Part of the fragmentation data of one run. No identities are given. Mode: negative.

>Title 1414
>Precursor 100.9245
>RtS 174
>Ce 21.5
 m/z (Th) Abund (%)
  53.0257         1
  69.9275         1
  81.1085         1
 100.9245       100
END

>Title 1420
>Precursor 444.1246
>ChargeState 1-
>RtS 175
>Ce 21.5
 m/z (Th) Abund (%)
  99.9243        64
 100.9321        13
 115.9193        30
 139.9071         2
 144.9224        42
 399.1268       100
 400.1328         6
 432.1718         3
END

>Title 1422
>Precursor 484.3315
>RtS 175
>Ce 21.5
 m/z (Th) Abund (%)
  68.9296         4
  76.9311         5
 143.9147         4
 146.1261         5
 287.2860        95
 288.2916        10
 409.0312         6
 484.3322       100
END

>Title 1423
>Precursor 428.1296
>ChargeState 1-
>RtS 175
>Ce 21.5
 m/z (Th) Abund (%)
  52.0619         5
  99.9246         8
 113.0071         6
 115.9193        25
 116.9270        17
 118.0417         6
 121.0519         6
 123.0790         6
 166.1716         6
 345.3218         6
 384.1412        14
 402.1505       100
 428.1290        65
END

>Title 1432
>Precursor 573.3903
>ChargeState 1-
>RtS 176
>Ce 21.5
 m/z (Th) Abund (%)
  57.0423         6
 224.0687         2
 288.2926        30
 513.3690       100
END

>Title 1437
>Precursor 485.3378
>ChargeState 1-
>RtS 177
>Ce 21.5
 m/z (Th) Abund (%)
  53.9275         6
 196.0373         7
 214.0482         2
 288.2925       100
 485.3378        99
END

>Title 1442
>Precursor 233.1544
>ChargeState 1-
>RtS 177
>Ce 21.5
 m/z (Th) Abund (%)
  52.7407         2
  58.5286         2
  70.3241        17
  70.5148         2
  72.7275         3
  89.9958         2
  90.3329         2
  90.3638         2
 127.2977         2
 162.2437         2
 188.9418         3
 195.7621         2
 233.1544       100
END

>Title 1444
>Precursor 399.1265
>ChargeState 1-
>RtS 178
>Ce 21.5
 m/z (Th) Abund (%)
  53.0091         1
 103.1014         1
 115.9199         2
 162.9180         1
 220.8826         1
 381.1149         3
 399.1270       100
END

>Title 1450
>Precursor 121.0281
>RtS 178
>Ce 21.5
 m/z (Th) Abund (%)
  87.9506         4
  92.9354         4
  94.0286         5
 100.9245         4
 121.0282       100
END

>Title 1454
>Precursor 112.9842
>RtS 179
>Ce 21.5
 m/z (Th) Abund (%)
  68.9942       100
 112.9842        11
END

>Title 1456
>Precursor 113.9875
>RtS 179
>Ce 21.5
 m/z (Th) Abund (%)
  68.9942       100
  69.9976        86
  97.9297        31
 113.9876        15
END

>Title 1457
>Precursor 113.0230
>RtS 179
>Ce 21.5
 m/z (Th) Abund (%)
  68.9942       100
END

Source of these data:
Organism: Solanum lycopersicum
Mass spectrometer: Thermo Q Exactive Plus Orbitrap
Treatment: control (no waterlogging)
Strain: Moneymaker
Extract: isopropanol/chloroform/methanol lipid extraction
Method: C30 reversed phase, negative mode
Material: roots
This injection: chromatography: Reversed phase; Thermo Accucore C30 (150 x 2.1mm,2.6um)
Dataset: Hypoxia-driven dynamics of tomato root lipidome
